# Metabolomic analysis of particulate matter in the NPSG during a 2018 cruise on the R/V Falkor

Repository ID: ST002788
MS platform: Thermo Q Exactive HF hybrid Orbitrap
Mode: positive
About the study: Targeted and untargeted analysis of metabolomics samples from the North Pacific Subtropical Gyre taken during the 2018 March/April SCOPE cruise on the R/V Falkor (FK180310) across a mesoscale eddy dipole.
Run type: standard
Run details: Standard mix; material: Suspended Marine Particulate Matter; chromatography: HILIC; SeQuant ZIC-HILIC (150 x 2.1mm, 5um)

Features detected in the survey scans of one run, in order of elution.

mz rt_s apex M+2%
327.180 344 4.8e4 -
183.113 344 4.6e4 -
318.155 344 4.5e4 -
147.080 344 4.2e4 -
259.008 345 6.1e4 -
256.264 345 5.2e4 -
207.102 345 5.0e4 -
259.118 345 4.8e4 -
273.170 345 4.5e4 -
201.018 346 9.0e4 -
146.106 346 7.2e4 -
242.045 346 4.9e4 -
136.076 346 4.8e4 -
234.097 346 4.4e4 -
154.098 346 4.4e4 -
125.090 346 4.3e4 -
143.070 347 5.1e4 -
61.085 348 6.9e4 -
404.228 348 4.7e4 -
243.159 348 4.4e4 -
331.175 348 4.3e4 -
325.202 348 4.2e4 -
295.191 348 3.9e4 -
95.024 349 1.5e5 -
272.150 349 5.4e4 -
167.118 349 4.8e4 -
432.259 349 4.6e4 -
454.265 350 4.3e4 -
112.084 351 4.8e4 -
316.212 351 4.0e4 -
219.170 352 6.8e4 -
145.979 352 4.6e4 -
266.123 353 7.7e4 -
360.238 353 4.8e4 -
286.165 353 4.5e4 -
431.003 354 7.2e4 -
287.149 354 6.8e4 -
175.112 354 5.5e4 -
137.071 354 4.8e4 -
149.133 354 4.8e4 -
299.185 354 4.7e4 -
95.050 354 7.3e4 -
240.142 354 7.0e4 -
385.130 354 6.0e4 -
396.223 354 5.3e4 -
183.113 354 4.9e4 -
335.189 354 4.3e4 -
158.027 355 5.1e4 -
226.107 355 4.7e4 -
200.122 355 4.2e4 -
192.069 356 1.4e5 -
154.123 356 5.1e4 -
165.008 356 4.2e4 -
429.004 357 1.4e5 -
165.063 357 6.2e4 -
192.102 357 4.6e4 -
167.047 357 4.0e4 -
244.112 358 2.3e5 -
326.056 358 1.4e5 -
174.058 358 8.9e4 -
95.049 358 6.7e4 -
414.989 358 6.6e4 -
463.046 358 4.1e4 -
108.081 359 5.0e4 -
340.197 359 4.9e4 -
251.164 359 4.4e4 -
138.099 359 4.4e4 -
114.066 359 3.9e4 -
196.108 360 7.4e4 -
311.185 360 4.4e4 -
304.212 361 5.2e4 -
90.055 361 4.0e4 -
77.073 362 8.7e4 -
98.069 362 5.9e4 -
122.547 362 5.1e4 -
129.066 362 4.7e4 -
290.269 362 4.4e4 -
149.060 362 4.3e4 -
198.113 363 5.0e4 -
175.098 363 4.2e4 -
105.074 363 4.0e4 -
221.117 363 3.9e4 -
199.181 364 3.9e4 -
384.109 364 1.6e5 -
106.065 364 5.4e4 -
264.181 364 5.1e4 -
103.051 364 5.0e4 -
184.064 365 2.0e5 -
113.096 365 5.0e4 -
196.097 365 5.0e4 -
226.107 365 4.3e4 -
73.077 366 5.9e4 -
228.092 366 5.4e4 -
218.103 366 4.6e4 -
137.082 366 4.5e4 -
177.091 367 6.0e4 -
236.916 367 4.8e4 -
84.045 367 4.2e4 -
154.098 367 4.1e4 -
172.181 367 3.9e4 -
